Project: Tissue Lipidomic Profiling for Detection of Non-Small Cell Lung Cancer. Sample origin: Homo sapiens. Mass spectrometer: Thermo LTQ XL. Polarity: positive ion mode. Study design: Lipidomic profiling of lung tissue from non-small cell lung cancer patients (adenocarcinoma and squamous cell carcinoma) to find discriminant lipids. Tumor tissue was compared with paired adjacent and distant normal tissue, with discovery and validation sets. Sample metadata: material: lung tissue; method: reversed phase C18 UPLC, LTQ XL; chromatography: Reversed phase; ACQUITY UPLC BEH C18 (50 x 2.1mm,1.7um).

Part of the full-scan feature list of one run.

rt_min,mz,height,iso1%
6.00,790.5646,5.1e5,41
6.00,900.5654,2.5e5,38
6.00,384.3491,2.4e5,-
6.02,102.1277,2.2e5,-
6.09,730.5431,5.5e6,44
6.09,792.5565,7.0e4,46
6.14,788.5263,9.6e4,38
6.16,806.5747,8.1e6,-
6.16,808.5801,1.1e6,11
6.16,121.1224,1.3e5,3
6.16,828.5535,6.1e4,52
6.17,338.3431,7.4e4,18
6.19,311.0148,1.2e5,5
6.20,807.5773,4.2e6,-
6.20,369.3530,1.2e5,20
6.20,677.5619,8.7e4,40
6.22,237.0926,2.2e5,5
6.22,177.0345,1.1e5,-
6.22,105.0422,1.1e5,-
6.22,833.5907,8.2e4,23
6.25,738.5103,1.5e5,31
6.26,832.5878,1.7e5,-
6.26,406.3305,7.0e4,-
6.31,102.1276,1.6e5,-
6.33,756.5586,5.3e6,46
6.33,780.5586,3.3e6,49
6.36,689.5633,2.0e6,41
6.36,279.1604,6.7e4,10
6.44,692.5261,5.1e5,32
6.44,782.6000,9.1e4,-
6.47,782.5745,1.3e7,48
6.47,876.5655,1.5e6,47
6.47,540.5370,1.2e6,36
6.47,902.5807,7.7e5,44
6.47,721.5884,1.2e5,31
6.47,121.1224,9.9e4,-
6.47,804.5526,6.6e4,42
6.49,536.1670,6.3e4,26
6.52,782.6113,7.8e4,24
6.54,832.5894,5.6e5,-
